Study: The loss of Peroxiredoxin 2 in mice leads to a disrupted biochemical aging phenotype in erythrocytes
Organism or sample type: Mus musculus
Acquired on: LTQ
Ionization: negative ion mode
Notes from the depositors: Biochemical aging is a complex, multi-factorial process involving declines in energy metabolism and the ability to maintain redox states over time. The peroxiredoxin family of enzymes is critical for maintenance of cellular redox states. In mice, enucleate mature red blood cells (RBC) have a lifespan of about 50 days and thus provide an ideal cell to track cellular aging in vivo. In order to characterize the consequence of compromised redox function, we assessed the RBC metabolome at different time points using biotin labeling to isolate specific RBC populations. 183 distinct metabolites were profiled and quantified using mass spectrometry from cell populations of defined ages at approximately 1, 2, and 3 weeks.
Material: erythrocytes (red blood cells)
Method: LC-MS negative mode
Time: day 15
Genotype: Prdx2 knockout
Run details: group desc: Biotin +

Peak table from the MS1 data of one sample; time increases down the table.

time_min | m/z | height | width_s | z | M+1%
5.28 | 563.5 | 4.1e3 | 4 | - | -
5.28 | 308.3 | 3.8e3 | 5 | - | -
5.28 | 435.3 | 3.7e3 | 8 | - | -
5.28 | 561.4 | 3.7e3 | 3 | - | -
5.28 | 716.2 | 3.3e3 | 4 | - | -
5.28 | 493.4 | 3.2e3 | 6 | - | -
5.28 | 903.9 | 2.2e3 | 4 | - | -
5.28 | 544.2 | 2.2e3 | 3 | - | -
5.29 | 182.2 | 1.2e4 | 2 | - | -
5.29 | 217.1 | 1.1e4 | 2 | - | -
5.29 | 874.5 | 1.0e4 | 2 | - | -
5.29 | 434.9 | 9.9e3 | 2 | - | -
5.29 | 496.0 | 9.6e3 | 3 | - | -
5.29 | 391.2 | 9.2e3 | 3 | - | -
5.29 | 589.7 | 8.9e3 | 2 | - | -
5.29 | 433.3 | 8.7e3 | 2 | - | -
5.29 | 806.3 | 8.7e3 | 2 | - | -
5.29 | 245.2 | 8.3e3 | 3 | - | -
5.29 | 880.3 | 8.0e3 | 5 | - | -
5.29 | 501.3 | 8.0e3 | 4 | - | -
5.29 | 247.1 | 7.2e3 | 2 | - | -
5.29 | 790.6 | 6.8e3 | 2 | 1 | 54
5.29 | 362.4 | 6.1e3 | 3 | - | -
5.29 | 449.4 | 5.9e3 | 4 | - | -
5.29 | 861.4 | 5.8e3 | 3 | - | -
5.29 | 380.4 | 5.4e3 | 4 | - | -
5.29 | 792.6 | 4.6e3 | 3 | - | -
5.29 | 703.5 | 3.6e3 | 2 | - | -
5.29 | 804.6 | 3.4e3 | 3 | - | -
5.29 | 592.6 | 3.3e3 | 4 | - | -
5.29 | 616.2 | 2.6e3 | 7 | - | -
5.29 | 398.3 | 1.2e4 | 4 | - | -
5.29 | 221.1 | 1.2e4 | 2 | - | -
5.29 | 411.4 | 1.0e4 | 5 | - | -
5.29 | 412.2 | 9.7e3 | 6 | - | -
5.29 | 343.2 | 9.6e3 | 2 | - | -
5.29 | 114.3 | 8.9e3 | 3 | - | -
5.29 | 489.4 | 8.8e3 | 2 | - | -
5.29 | 177.2 | 8.3e3 | 2 | - | -
5.29 | 208.3 | 8.2e3 | 3 | - | -
